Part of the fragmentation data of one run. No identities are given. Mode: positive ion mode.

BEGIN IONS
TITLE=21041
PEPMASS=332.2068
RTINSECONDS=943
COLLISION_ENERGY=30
59.0004 89
81.1948 78
88.1117 100
END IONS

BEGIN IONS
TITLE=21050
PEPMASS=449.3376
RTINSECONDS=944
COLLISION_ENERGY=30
59.0602 100
60.6189 13
75.6425 13
77.5562 12
88.1121 23
170.3026 12
END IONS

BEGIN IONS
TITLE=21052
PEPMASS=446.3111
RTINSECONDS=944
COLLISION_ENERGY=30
88.1119 100
102.1279 31
170.8851 26
223.9542 29
END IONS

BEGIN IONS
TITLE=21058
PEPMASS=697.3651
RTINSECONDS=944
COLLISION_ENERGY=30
82.2342 40
311.2962 100
325.1717 40
347.4774 42
397.1393 44
END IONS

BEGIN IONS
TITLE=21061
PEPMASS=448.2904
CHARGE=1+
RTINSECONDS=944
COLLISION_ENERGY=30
55.0053 26
58.9972 28
59.0603 40
88.1120 100
97.0650 45
112.1451 28
147.8248 28
256.8027 27
283.8858 28
END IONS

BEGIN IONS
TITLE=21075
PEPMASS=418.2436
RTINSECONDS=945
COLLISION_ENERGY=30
65.0864 60
88.1126 100
125.0051 72
404.8815 66
END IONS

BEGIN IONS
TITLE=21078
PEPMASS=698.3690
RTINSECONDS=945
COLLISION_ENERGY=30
74.7766 78
81.1601 87
100.9893 83
175.3498 82
183.5951 100
382.6192 99
385.8710 93
654.7351 96
END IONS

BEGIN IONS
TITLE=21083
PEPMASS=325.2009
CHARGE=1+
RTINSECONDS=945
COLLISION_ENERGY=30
66.2272 71
71.7628 75
79.1210 87
152.4579 73
294.9190 100
320.7188 79
END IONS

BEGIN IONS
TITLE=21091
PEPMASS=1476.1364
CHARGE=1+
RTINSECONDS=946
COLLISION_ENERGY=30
306.2798 3
589.5551 89
590.5585 10
605.4197 2
605.5500 100
606.5548 11
END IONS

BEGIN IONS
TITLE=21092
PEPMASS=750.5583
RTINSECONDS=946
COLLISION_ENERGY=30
88.1119 100
238.8730 4
608.5637 7
609.5654 10
END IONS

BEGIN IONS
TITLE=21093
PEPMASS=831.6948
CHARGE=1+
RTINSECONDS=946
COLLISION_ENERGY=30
102.1273 100
184.0722 20
456.7493 9
469.4026 9
544.5524 8
589.5576 36
END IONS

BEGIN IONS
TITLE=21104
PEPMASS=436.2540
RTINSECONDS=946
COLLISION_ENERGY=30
71.0853 17
149.0232 100
167.0337 18
384.7353 10
406.9625 10
END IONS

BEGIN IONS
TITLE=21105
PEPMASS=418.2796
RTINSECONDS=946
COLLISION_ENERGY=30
130.0395 95
142.0397 96
224.0099 91
243.8835 100
END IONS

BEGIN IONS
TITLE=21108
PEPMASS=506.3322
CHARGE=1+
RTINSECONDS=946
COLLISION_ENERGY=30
62.0221 54
88.1121 100
135.0559 52
168.1987 44
321.7784 63
337.1551 54
END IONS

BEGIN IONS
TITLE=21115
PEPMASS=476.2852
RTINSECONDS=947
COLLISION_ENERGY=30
59.0604 100
175.7859 70
226.1899 78
331.0773 68
353.6797 89
397.7863 70
454.9832 75
END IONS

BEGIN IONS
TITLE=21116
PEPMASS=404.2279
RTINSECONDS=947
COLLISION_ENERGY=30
81.7601 58
88.1119 100
91.5158 69
END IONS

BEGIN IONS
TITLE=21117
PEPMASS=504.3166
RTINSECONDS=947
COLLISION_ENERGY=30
62.7100 48
88.1120 100
88.6098 45
98.8956 51
312.2816 58
END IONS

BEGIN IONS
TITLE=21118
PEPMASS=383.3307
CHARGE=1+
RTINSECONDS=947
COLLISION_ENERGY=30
95.0852 21
246.8521 22
247.2399 25
286.7924 18
383.3311 100
END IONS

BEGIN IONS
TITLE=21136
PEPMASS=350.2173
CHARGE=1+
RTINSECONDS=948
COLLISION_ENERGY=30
55.9798 95
93.9501 85
105.6207 100
109.1009 85
221.4834 99
END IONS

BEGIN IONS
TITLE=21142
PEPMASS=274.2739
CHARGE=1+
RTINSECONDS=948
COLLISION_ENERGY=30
113.0592 14
221.1187 16
239.1284 19
274.2737 100
END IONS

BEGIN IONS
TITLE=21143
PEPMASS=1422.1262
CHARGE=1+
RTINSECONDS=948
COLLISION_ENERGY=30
207.7674 21
215.7767 18
551.5443 50
552.5436 40
589.5539 100
590.5640 67
733.3259 19
807.8039 19
END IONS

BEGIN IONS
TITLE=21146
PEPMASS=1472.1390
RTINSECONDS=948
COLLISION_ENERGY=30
217.1514 16
339.2902 66
351.4233 18
589.5535 100
906.1367 18
END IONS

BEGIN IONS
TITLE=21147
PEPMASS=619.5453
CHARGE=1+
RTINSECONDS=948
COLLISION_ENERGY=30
81.0696 17
100.9600 14
184.0742 23
198.2491 13
619.5491 100
END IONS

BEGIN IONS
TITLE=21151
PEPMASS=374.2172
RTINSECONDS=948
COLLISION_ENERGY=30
61.6714 75
88.1120 86
106.3397 100
141.4784 80
160.7950 86
196.9195 97
END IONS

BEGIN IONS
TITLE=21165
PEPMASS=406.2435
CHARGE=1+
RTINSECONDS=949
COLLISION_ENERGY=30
77.5889 83
99.6243 86
128.3805 86
223.7059 100
277.0383 88
340.6975 92
END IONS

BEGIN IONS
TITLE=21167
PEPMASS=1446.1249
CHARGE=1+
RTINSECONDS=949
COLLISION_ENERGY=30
184.0738 6
206.7774 6
227.8009 5
293.2823 6
339.2896 45
378.2789 9
421.0035 4
589.5558 100
590.5630 12
END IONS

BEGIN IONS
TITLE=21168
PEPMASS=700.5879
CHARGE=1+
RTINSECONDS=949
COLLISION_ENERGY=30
93.9658 87
173.0802 100
253.0694 74
326.9574 76
473.7151 80
END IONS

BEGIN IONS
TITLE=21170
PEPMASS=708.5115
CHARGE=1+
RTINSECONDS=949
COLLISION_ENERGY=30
118.8402 9
250.2554 12
390.7664 9
393.7613 10
439.2062 20
495.2659 100
551.3295 99
607.3920 82
663.4561 30
END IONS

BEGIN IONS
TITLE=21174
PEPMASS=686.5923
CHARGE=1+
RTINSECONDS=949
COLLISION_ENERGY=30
107.0471 28
113.0595 100
164.8450 27
312.9684 29
441.9192 32
END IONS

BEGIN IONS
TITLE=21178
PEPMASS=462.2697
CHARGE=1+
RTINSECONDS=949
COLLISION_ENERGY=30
60.6218 80
78.4841 78
79.1892 76
88.1121 100
92.3477 77
102.1274 98
198.0566 76
END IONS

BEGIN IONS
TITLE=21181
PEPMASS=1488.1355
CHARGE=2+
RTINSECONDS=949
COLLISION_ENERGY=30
339.2878 37
404.2922 8
516.1236 6
605.5491 100
606.5452 9
631.5645 17
838.8011 8
1574.7478 7
1688.0125 6
END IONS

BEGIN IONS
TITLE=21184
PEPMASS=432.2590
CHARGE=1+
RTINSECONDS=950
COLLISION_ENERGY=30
50.9007 36
59.0605 48
88.1123 100
266.0515 40
295.9177 34
END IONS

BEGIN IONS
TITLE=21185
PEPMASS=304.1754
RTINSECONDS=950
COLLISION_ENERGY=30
51.6322 94
56.0584 85
57.3167 91
76.3994 93
91.7791 100
END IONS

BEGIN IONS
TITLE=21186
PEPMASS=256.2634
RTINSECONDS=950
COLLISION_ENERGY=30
52.4491 13
58.3430 17
85.9977 13
93.8440 13
130.7887 15
256.2628 100
END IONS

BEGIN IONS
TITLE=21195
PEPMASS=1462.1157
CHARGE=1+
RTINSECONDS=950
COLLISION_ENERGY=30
184.0736 8
265.2504 4
293.2871 4
339.2889 48
340.2936 15
378.2761 10
379.2812 7
605.5500 100
606.5536 81
607.5544 6
END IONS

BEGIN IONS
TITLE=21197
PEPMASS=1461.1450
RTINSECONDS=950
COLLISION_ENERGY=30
184.0728 8
339.2895 30
378.2779 7
589.5562 14
590.5597 12
605.5493 100
1118.9098 5
1399.3759 5
END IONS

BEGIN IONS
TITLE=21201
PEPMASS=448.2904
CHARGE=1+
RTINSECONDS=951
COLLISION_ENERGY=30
59.0607 39
88.1119 100
256.9899 30
292.7773 34
398.8557 28
END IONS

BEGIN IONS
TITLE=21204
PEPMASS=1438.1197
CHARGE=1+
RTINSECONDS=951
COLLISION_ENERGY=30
157.9648 45
263.2276 47
266.1760 48
366.9000 54
417.7473 48
551.5405 57
552.5286 67
605.5505 100
606.5575 61
END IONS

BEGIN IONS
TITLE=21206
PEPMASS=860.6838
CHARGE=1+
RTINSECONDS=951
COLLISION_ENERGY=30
159.1494 7
184.0729 100
204.1704 7
772.3563 7
END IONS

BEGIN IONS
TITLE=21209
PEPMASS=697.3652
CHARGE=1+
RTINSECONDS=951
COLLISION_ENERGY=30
155.0162 86
311.2956 100
345.8507 92
391.2782 78
END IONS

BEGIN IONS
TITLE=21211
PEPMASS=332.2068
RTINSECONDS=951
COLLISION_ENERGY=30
68.6579 75
114.2826 100
118.1620 81
148.0718 77
164.1106 92
244.6393 78
251.4495 74
END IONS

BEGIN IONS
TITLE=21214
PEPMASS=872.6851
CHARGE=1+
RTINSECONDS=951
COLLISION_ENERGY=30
184.0515 2
184.0731 100
814.6384 6
END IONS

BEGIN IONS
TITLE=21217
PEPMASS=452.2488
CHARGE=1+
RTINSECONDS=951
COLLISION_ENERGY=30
63.0408 59
89.0593 82
117.1326 59
122.0547 58
133.0856 97
239.1473 100
336.0648 54
END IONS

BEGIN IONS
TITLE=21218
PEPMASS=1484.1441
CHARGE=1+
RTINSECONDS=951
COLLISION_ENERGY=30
164.0086 20
293.2237 10
363.2873 71
554.0359 11
589.5566 100
605.5510 20
613.5532 14
627.5294 15
644.5178 12
768.5582 27
796.1625 11
1290.2540 12
END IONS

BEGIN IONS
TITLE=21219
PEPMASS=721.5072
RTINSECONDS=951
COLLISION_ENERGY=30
79.0253 19
306.8492 21
380.4145 18
398.3801 19
579.5352 29
580.5388 100
END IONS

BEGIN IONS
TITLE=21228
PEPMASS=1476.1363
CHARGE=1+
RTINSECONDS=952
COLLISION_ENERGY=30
184.0733 34
223.9106 16
309.6765 17
589.5570 64
590.5633 56
605.5525 100
606.5528 65
610.2129 17
1313.9457 19
END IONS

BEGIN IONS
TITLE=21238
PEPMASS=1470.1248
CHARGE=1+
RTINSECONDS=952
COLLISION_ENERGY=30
184.0733 9
193.1193 8
242.2802 8
339.2886 76
363.2898 100
378.2761 23
392.2937 29
575.5283 8
785.4614 9
936.7224 8
END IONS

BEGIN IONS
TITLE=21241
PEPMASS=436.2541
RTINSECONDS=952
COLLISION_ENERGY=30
51.9759 13
149.0235 100
165.0434 14
167.0348 15
265.2505 17
313.6617 14
END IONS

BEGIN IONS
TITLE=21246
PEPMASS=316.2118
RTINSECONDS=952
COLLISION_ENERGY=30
58.4357 87
66.5830 73
67.5226 78
76.1911 78
97.0803 76
114.4851 75
193.8292 86
316.2080 100
END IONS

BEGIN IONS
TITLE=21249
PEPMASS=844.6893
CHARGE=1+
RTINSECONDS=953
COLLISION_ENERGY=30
122.9122 5
184.0731 100
250.8620 5
786.6406 6
END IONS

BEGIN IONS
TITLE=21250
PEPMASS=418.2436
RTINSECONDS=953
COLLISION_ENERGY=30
88.1118 100
91.9462 81
242.8313 76
264.8679 96
END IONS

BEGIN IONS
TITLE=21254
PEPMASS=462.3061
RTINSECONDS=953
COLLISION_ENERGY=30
88.1123 100
216.9227 57
256.3867 63
END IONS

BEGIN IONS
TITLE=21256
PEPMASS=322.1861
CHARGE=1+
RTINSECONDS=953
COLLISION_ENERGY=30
51.8735 74
59.8923 79
61.9443 72
269.0276 100
END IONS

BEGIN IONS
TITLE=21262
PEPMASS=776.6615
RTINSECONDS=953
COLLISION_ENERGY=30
86.0962 3
184.0732 100
185.0765 7
186.0776 4
END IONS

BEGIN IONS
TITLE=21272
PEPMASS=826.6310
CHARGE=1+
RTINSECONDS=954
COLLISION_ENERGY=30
103.2360 4
173.0544 4
184.0732 100
643.5798 6
END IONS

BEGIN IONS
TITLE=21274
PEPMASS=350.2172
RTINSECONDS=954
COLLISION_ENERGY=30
51.6130 80
54.1512 100
61.3420 91
68.7753 98
107.2099 93
126.5696 82
163.3099 93
290.7548 100
END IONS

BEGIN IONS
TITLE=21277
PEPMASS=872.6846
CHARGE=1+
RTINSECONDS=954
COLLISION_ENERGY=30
184.0731 100
185.0770 17
186.0789 8
333.8877 5
673.9273 4
816.6422 12
END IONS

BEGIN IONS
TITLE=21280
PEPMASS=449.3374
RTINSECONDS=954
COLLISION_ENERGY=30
57.0452 35
59.0603 100
68.0455 34
210.1330 32
END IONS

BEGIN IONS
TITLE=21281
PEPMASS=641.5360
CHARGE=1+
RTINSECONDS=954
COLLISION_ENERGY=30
111.0438 89
124.9162 100
199.9332 95
347.2689 85
437.9580 95
498.3270 91
END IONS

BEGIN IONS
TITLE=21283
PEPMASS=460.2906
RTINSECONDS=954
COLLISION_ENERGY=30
61.9037 63
88.1124 61
159.0658 100
383.3194 72
END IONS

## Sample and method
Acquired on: Thermo Orbitrap ID-X Tribrid
Run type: pooled QC
Method: positive mode lipidomics, C18
Sample: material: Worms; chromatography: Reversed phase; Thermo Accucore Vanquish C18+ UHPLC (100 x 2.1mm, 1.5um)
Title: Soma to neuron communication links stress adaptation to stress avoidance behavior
